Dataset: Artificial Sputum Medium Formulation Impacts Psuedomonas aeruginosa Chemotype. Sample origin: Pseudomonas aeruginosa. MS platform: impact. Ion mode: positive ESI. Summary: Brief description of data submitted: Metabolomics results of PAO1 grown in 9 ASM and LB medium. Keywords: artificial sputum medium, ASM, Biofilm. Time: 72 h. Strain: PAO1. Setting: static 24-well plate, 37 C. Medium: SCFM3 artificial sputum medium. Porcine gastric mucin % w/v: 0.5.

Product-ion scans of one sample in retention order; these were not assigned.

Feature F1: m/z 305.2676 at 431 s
mass/charge	abundance
69.0710	5
89.0598	9
90.0638	10
120.0428	5
136.9200	4
146.0611	15
147.0697	11
151.1001	4
172.0727	5
175.0620	100
176.0648	18
178.0474	8
179.0004	4
188.0711	19
189.0765	6
202.0860	11
203.0945	4
215.1080	11
216.0971	6
230.1143	5
286.1763	7
291.1375	4

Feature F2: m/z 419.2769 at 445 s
mass/charge	abundance
136.0727	4
145.0869	2
149.1350	2
156.1755	2
159.1251	2
179.0724	2
181.0984	2
199.0942	2
210.0803	3
212.0717	2
283.2258	2
289.0124	4
293.1324	4
294.2172	2
297.7053	2
308.2359	2
361.2207	2
370.2255	3
389.0833	2
410.1902	2
417.2813	2
419.2768	100

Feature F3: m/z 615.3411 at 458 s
mass/charge	abundance
159.1184	1
188.1051	1
189.1149	1
197.0843	1
211.0887	1
260.1611	1
280.1710	2
317.1248	2
317.1618	1
317.1877	1
318.1320	1
327.1513	1
345.1588	24
346.1638	11
347.1704	2
354.2035	1
371.1679	1
426.2290	2
427.2351	1
469.2867	1
575.3088	1
615.3407	100

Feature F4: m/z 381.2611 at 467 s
mass/charge	abundance
57.0726	4
102.9853	3
105.0695	2
146.0612	2
153.0339	3
162.1298	2
164.1061	4
179.1439	2
211.0842	5
211.1302	17
212.0885	4
212.1334	2
238.0457	2
247.1793	3
268.0620	7
270.0739	2
282.1223	2
292.1984	2
319.1325	3
340.9580	2
365.1486	2
381.2643	100

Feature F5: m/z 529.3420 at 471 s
mass/charge	abundance
157.1236	3
159.0657	3
172.0750	6
242.1544	16
243.1559	4
244.1694	7
258.1465	6
260.1648	11
270.1859	14
271.1874	5
286.1811	11
288.1936	5
301.0965	4
313.0965	3
341.1311	4
385.1922	9
413.2274	8
511.3310	100
512.3344	35
513.3394	8
527.3264	5
529.3412	16

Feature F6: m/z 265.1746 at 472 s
mass/charge	abundance
130.0675	11
136.0603	6
144.0435	5
146.0599	10
158.0608	60
159.0688	43
160.0721	7
164.0620	8
166.0721	5
172.0746	100
173.0779	17
174.0547	9
175.0629	58
176.0673	7
179.0658	5
186.0922	12
196.9660	7
199.0969	7
200.1067	8
214.0986	6
223.9768	7
265.1777	18

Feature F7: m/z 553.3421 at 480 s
mass/charge	abundance
169.0488	14
211.1296	68
239.1609	22
260.1636	21
270.1848	26
313.0961	73
314.1018	16
357.1888	52
385.2223	23
409.2916	100
410.2967	14
411.2077	19
423.2064	12
437.2244	25
451.2378	14
452.2369	12
465.2555	27
466.2596	15
535.3325	41
536.3345	23
537.3464	25
553.3422	95

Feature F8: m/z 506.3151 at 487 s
mass/charge	abundance
81.0709	3
153.1233	3
157.0822	3
182.0857	6
197.0705	6
210.0776	45
211.0878	21
212.0946	25
213.1005	3
236.0959	11
250.1091	7
277.2162	4
295.2281	21
336.1834	2
387.1815	3
434.2244	2
449.2450	15
450.2488	3
491.2928	9
492.2960	5
493.3006	2
506.3145	100

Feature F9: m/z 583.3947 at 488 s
mass/charge	abundance
86.0985	1
117.0906	2
147.1169	1
163.0387	1
171.0821	1
175.1304	2
210.0814	1
260.1635	7
286.1803	3
295.1881	2
326.2478	1
328.2656	8
332.2170	1
374.3065	2
379.2212	1
389.2549	2
447.2827	1
505.3255	1
507.3556	1
526.9065	2
561.3725	1
583.3917	100

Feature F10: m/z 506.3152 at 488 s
mass/charge	abundance
135.1225	2
140.0704	2
153.0608	3
182.0864	2
206.0812	2
210.0779	19
211.0866	25
212.0907	14
213.1018	4
236.0962	8
237.1028	2
239.0836	2
250.1101	7
277.2151	3
295.2266	6
378.1629	3
449.2447	13
450.2483	3
491.2925	2
492.2961	4
504.3671	3
506.3150	100

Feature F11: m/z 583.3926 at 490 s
mass/charge	abundance
110.0702	2
122.0640	3
147.1131	2
156.1361	2
180.0529	2
210.0797	3
232.0622	7
260.1648	5
270.1855	2
288.2053	3
293.1726	4
298.2129	2
312.1899	2
326.2473	13
328.2619	10
343.1516	3
415.7786	2
416.1930	2
525.8912	2
575.9741	3
581.3804	3
583.3901	100

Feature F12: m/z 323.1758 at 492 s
mass/charge	abundance
101.0303	3
120.0486	5
120.0802	4
128.0539	11
146.0268	26
160.0771	3
163.0199	4
172.0420	17
180.0463	6
185.0851	6
190.0330	35
209.1153	3
225.0824	3
235.0607	8
235.0888	12
238.0708	4
251.0810	59
252.0891	100
253.0923	15
308.1519	27
309.1560	8
323.1757	14

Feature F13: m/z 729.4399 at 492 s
mass/charge	abundance
169.0487	1
184.0744	12
201.0857	1
232.0587	1
239.1609	8
304.1864	1
315.1046	21
316.1110	2
317.1089	2
333.1215	1
361.2845	1
370.2743	1
385.2208	1
437.3236	25
438.3264	6
439.3312	2
531.2806	12
532.2802	3
583.3843	9
584.3842	4
585.3946	1
729.4399	100

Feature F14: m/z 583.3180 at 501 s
mass/charge	abundance
133.0868	2
147.1191	1
171.0984	1
189.1169	1
190.1220	2
211.1325	3
260.1628	2
270.1850	2
280.1722	2
293.1726	2
317.1205	1
328.1601	2
343.1583	2
345.1611	7
346.1690	2
383.2195	2
435.3095	2
511.2950	2
525.8895	2
581.2858	1
581.3651	12
583.3168	100

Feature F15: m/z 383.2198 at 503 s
mass/charge	abundance
120.0824	5
121.0869	6
136.0741	12
137.0951	6
149.1347	6
152.9698	5
162.0564	10
164.1120	5
171.1172	6
183.0462	7
198.0932	6
210.0752	6
211.0892	7
214.2551	6
215.1341	5
245.1364	5
258.1455	10
261.1225	6
299.1949	13
310.2068	6
344.1449	7
383.2193	100

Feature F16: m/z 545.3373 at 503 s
mass/charge	abundance
112.1227	12
163.1436	11
167.1430	15
181.1573	11
260.1686	11
261.1662	16
286.1054	10
286.1750	14
293.1702	12
313.1006	25
314.1064	20
341.1323	17
411.2061	15
429.2128	13
453.2613	11
509.3222	100
510.3209	46
511.3227	11
527.3293	61
528.3293	26
543.4340	13
545.3391	22

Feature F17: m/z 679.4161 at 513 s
mass/charge	abundance
184.0716	6
258.1491	1
288.1924	1
679.4157	100

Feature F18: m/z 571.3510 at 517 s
mass/charge	abundance
232.0605	11
264.2707	7
286.1777	9
288.1981	8
299.0818	7
313.0963	24
314.1012	7
330.0956	8
353.1262	6
410.1950	8
411.2066	45
412.2088	21
424.2132	13
425.2213	7
427.1963	10
437.2190	8
451.2317	9
465.2519	28
535.3365	11
536.3303	8
553.3411	100
554.3456	34

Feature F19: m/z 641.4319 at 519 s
mass/charge	abundance
117.0967	1
157.1308	1
175.1314	3
232.0619	3
233.1755	1
254.0418	2
260.1707	1
261.1623	1
286.1815	3
288.1953	5
289.1931	1
296.1493	1
331.2141	1
332.2124	2
371.2480	2
435.3302	1
445.2707	2
448.2874	2
505.5481	1
563.3875	1
622.4171	1
641.4322	100

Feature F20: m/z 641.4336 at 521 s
mass/charge	abundance
59.0512	2
99.0851	1
115.0756	2
175.1307	1
184.0740	2
245.1160	1
260.1635	1
265.0619	1
273.1606	1
283.2650	1
286.1819	3
288.1966	2
390.2572	1
433.1655	1
447.2949	2
505.3354	1
531.3129	1
545.3331	1
560.5004	1
563.3839	2
639.4055	1
641.4324	100

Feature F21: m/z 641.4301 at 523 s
mass/charge	abundance
81.0317	2
89.0592	2
123.0409	2
232.0597	3
234.1424	2
260.1601	4
266.1441	2
276.0627	2
281.1725	2
283.2693	2
354.2757	2
368.1462	2
415.2991	2
435.2257	2
447.2860	2
464.3158	2
506.3476	3
563.3696	4
564.3923	2
622.4333	2
639.4851	2
641.4313	100

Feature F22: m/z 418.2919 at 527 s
mass/charge	abundance
121.0747	3
130.0865	3
133.0625	3
153.1235	3
157.0502	3
165.0913	2
171.0653	3
184.0715	3
194.0956	3
210.0792	8
232.0584	3
234.1094	3
235.1148	3
250.1129	3
252.1187	2
262.0587	3
277.1273	3
289.0078	4
305.1225	3
306.1667	27
375.3398	2
418.2910	100

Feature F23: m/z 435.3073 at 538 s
mass/charge	abundance
88.0417	1
98.9783	1
121.1112	1
137.0583	1
153.0629	1
157.0919	1
163.1558	1
179.1016	2
211.1287	7
237.1461	3
239.1610	3
251.0772	1
252.0864	1
265.1766	9
313.2043	1
321.1657	2
321.9792	2
323.1485	2
364.1781	1
417.2524	2
433.3789	2
435.3081	100

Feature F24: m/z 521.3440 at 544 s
mass/charge	abundance
150.0554	4
165.0882	4
183.0989	6
210.0783	11
211.0908	7
212.0897	5
244.1697	5
260.1617	6
261.1699	6
262.1037	6
307.1857	11
325.1985	4
351.2177	4
361.2341	16
362.2397	3
379.2450	32
380.2489	8
381.2557	4
519.2623	27
519.3109	13
519.3698	4
521.3433	100

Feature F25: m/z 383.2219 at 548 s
mass/charge	abundance
159.0674	17
172.0754	25
173.0813	8
186.0924	8
214.1183	2
256.1705	3
270.1886	3
383.2216	100

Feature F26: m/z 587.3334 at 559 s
mass/charge	abundance
125.0964	5
132.0837	3
143.1083	6
153.1261	4
260.1720	3
286.1832	4
287.1820	8
288.1948	67
289.2004	8
290.2039	4
298.2153	4
300.9143	6
409.2078	3
510.3854	3
527.3275	3
529.8862	5
530.9014	3
567.4006	5
568.3983	6
585.3124	4
585.3607	18
587.3325	100

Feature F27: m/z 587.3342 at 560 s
mass/charge	abundance
127.0766	5
139.0578	4
197.0760	4
232.0594	4
238.1182	5
260.1671	5
267.1345	6
288.1943	48
289.1972	11
290.2008	5
298.2153	4
315.2315	3
355.1468	4
529.8877	9
567.3526	4
567.3900	3
568.3951	4
571.3793	3
585.3652	47
585.4100	9
585.4940	3
587.3322	100

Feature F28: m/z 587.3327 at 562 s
mass/charge	abundance
131.0826	5
185.0766	6
238.1088	5
239.1064	5
276.1580	5
286.1819	7
288.1950	54
289.1964	16
299.2143	8
302.1768	5
307.1296	5
308.8130	4
310.1805	5
367.1525	5
381.1903	5
478.2513	6
525.8871	4
567.3848	7
568.4016	6
585.3628	100
585.5021	5
587.3330	69

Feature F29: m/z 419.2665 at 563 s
mass/charge	abundance
117.0940	9
176.1529	9
210.0771	32
211.0847	10
262.1229	9
275.0810	11
289.0047	10
291.1098	62
292.1217	15
308.1706	13
319.1451	38
320.1440	10
321.1490	12
333.1549	14
336.1913	14
347.1771	10
348.1824	99
349.1876	45
361.1908	44
377.2382	12
389.2206	29
419.2682	100

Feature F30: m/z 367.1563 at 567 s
mass/charge	abundance
105.0514	9
149.0230	8
156.0434	31
157.0581	8
165.0692	8
208.0776	8
210.1042	8
235.0846	11
238.0765	11
241.1807	8
251.0807	100
252.0838	67
253.0960	47
254.1032	15
256.0576	9
260.0826	7
263.1353	7
268.0640	14
270.1757	8
350.1960	11
365.2223	27
367.1529	18
